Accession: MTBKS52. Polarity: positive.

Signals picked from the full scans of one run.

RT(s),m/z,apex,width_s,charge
511,169.983,1.5e1,4,-
511,112.963,1.1e1,3,-
512,182.986,4.2e1,11,-
512,102.013,7.7e0,2,-
512,243.884,6.1e0,8,-
513,114.970,1.2e1,4,-
513,124.958,6.0e0,5,-
514,139.027,5.1e0,4,-
514,258.885,1.0e1,6,-
516,201.013,3.4e1,10,-
516,115.966,2.0e1,7,-
516,139.959,1.3e1,4,-
516,113.019,1.2e1,13,-
516,102.507,6.8e0,4,-
516,102.036,5.1e0,4,-
517,111.987,2.4e1,5,-
518,100.010,9.6e0,7,-
519,241.888,1.7e1,4,-
519,153.991,5.1e0,3,-
520,159.971,1.2e1,5,-
521,184.988,1.9e1,6,-
523,275.890,5.6e0,4,-
524,139.990,2.4e1,10,-
524,140.996,1.3e1,5,-
524,171.999,1.2e1,6,-
524,159.977,1.1e1,4,-
524,154.998,4.2e1,11,-
524,145.969,1.1e1,6,-
525,186.962,3.9e1,10,-
526,159.968,1.3e1,4,-
526,239.885,6.1e0,5,-
526,158.006,1.3e1,3,-
526,199.997,5.1e0,5,-
527,241.889,2.6e1,9,-
527,182.209,5.1e0,5,-
527,100.509,2.4e1,15,-
527,137.991,8.1e0,8,-
527,126.961,6.1e0,5,-
528,143.966,1.4e1,7,-
528,149.965,5.1e0,4,-
528,115.969,2.0e1,8,-
528,102.129,8.1e0,10,-
529,112.528,5.1e0,4,-
530,182.985,4.1e1,14,-
530,112.520,1.2e1,7,-
530,236.936,7.1e0,4,-
530,100.013,6.1e0,4,-
530,155.997,5.1e0,4,-
530,185.990,2.0e1,7,-
531,102.095,2.3e1,32,-
532,121.115,5.1e0,3,-
532,110.020,3.0e1,44,-
532,140.954,6.1e0,4,-
533,159.973,1.0e1,7,-
534,259.915,5.1e0,7,-
535,111.520,1.3e1,6,-
535,243.887,9.1e0,10,-
535,125.968,7.1e0,3,-
535,102.092,2.2e1,11,-
535,117.964,1.1e1,4,-
536,184.985,1.1e1,4,-
537,115.965,1.8e1,6,-
537,126.962,6.1e0,4,-
537,101.070,6.2e0,2,-
538,111.984,2.3e1,17,-
538,171.993,1.3e1,5,-
538,102.035,1.0e1,4,-
538,113.015,9.1e0,3,-
538,455.209,5.1e0,6,-
539,102.015,5.6e0,6,-
540,113.020,9.1e0,4,-
540,121.069,3.3e1,4,-
540,419.229,3.2e1,8,-
540,369.167,1.7e1,2,-
541,130.970,4.1e1,21,-
541,201.013,3.5e1,7,-
541,486.104,2.5e1,4,-
541,139.987,2.3e1,4,-
541,149.949,9.7e0,2,-
541,425.142,1.5e1,7,-
542,267.131,3.5e1,4,-
542,486.096,2.8e1,6,-
542,467.242,2.7e1,6,-
542,288.283,7.1e0,3,-
542,111.524,1.6e1,7,-
542,391.293,7.1e0,7,-
543,184.986,1.6e1,8,-
543,185.985,1.4e1,2,-
544,112.964,1.2e1,8,-
544,119.051,5.1e0,3,-
544,243.891,7.1e0,3,-
544,122.071,5.1e0,4,-
545,182.985,3.8e1,7,-
545,139.992,1.6e1,3,-
545,158.005,9.5e0,5,-
545,110.520,5.1e0,5,-
545,101.066,5.1e0,5,-
546,419.238,3.0e1,8,-
546,149.026,8.1e0,3,-
546,106.077,7.1e0,4,-
546,102.134,6.8e0,4,-
546,145.935,9.3e0,3,-
546,102.031,5.1e0,4,-
547,137.987,7.1e0,9,-
547,103.097,7.1e0,3,-
547,467.230,1.4e1,3,-
548,115.967,2.0e1,5,-
548,113.020,1.3e1,2,-
549,155.001,4.2e1,3,-
549,143.966,1.9e1,3,-
549,112.521,1.1e1,8,-
549,144.987,6.1e0,7,-
549,486.092,1.9e1,4,-
550,102.093,2.9e1,10,-
550,159.971,1.3e1,9,-
550,147.971,6.1e0,2,-
550,139.989,2.2e1,9,-
550,100.511,2.1e1,26,-
550,433.247,1.9e1,4,-
550,130.016,7.1e0,5,-
551,111.983,2.0e1,6,-
551,137.993,7.1e0,4,-
553,466.225,2.6e1,6,-
554,474.254,3.8e1,7,-
554,111.522,1.9e1,12,-
554,487.093,1.2e1,5,-
555,155.003,4.3e1,7,-
555,410.165,1.5e1,6,-
555,267.127,2.0e1,10,-
555,425.148,1.2e1,5,-
555,113.015,1.1e1,6,-
556,201.012,3.1e1,5,-
556,158.003,7.5e0,3,-
556,106.080,6.0e0,4,-
556,474.249,2.8e1,3,-
557,121.067,2.4e1,6,-
557,102.127,5.5e0,5,-
557,245.877,5.1e0,5,-
557,433.238,1.9e1,4,-
557,185.987,1.6e1,8,-
557,145.960,1.2e1,7,-
557,113.018,9.0e0,5,-
557,137.981,8.5e0,3,-
557,149.955,7.1e0,5,-
557,192.995,5.1e0,3,-
558,128.957,4.2e1,8,-
558,115.965,2.1e1,3,-
558,138.982,8.1e0,6,-
558,110.518,8.1e0,4,-
559,201.013,3.3e1,15,-
559,241.887,1.9e1,6,-
560,186.961,3.3e1,13,-
561,111.984,1.6e1,3,-
561,243.892,1.2e1,8,-
561,100.012,9.1e0,9,-
563,241.894,2.2e1,5,-
563,147.967,5.1e0,3,-
564,113.018,1.1e1,4,-
565,165.986,8.1e0,6,-
565,245.887,5.1e0,5,-
566,102.091,2.0e1,5,-
566,258.898,9.1e0,7,-
567,137.998,5.1e0,3,-
567,236.949,6.1e0,3,-
568,126.962,5.1e0,4,-
568,112.515,1.0e1,5,-
569,171.997,1.3e1,7,-
570,113.014,9.1e0,4,-
571,115.969,2.2e1,17,-
572,186.957,3.4e1,7,-
572,112.521,1.1e1,5,-
572,350.251,5.1e0,3,-
572,102.091,1.7e1,4,-
572,202.017,5.1e0,13,-
573,186.965,4.1e1,12,-
574,130.969,4.2e1,48,-
574,184.987,1.8e1,6,-
574,185.988,1.2e1,3,-
574,139.994,3.1e1,6,-
574,169.980,1.6e1,6,-
575,154.999,3.4e1,9,-
575,258.888,1.3e1,5,-
575,101.073,7.1e0,12,-
575,100.011,7.1e0,3,-
575,149.956,6.1e0,6,-
576,187.988,5.1e0,4,-
576,101.507,6.6e0,10,-
577,111.525,1.8e1,4,-
577,113.019,1.5e1,8,-
577,165.986,9.5e0,4,-
577,114.968,7.1e0,7,-
577,140.960,6.1e0,4,-
578,159.969,9.1e0,8,-
578,163.993,5.1e0,4,-
578,182.988,3.7e1,6,-
579,128.955,4.0e1,8,-
580,112.957,1.0e1,4,-
580,243.894,6.6e0,4,-
581,139.989,2.6e1,4,-
581,111.985,2.3e1,3,-
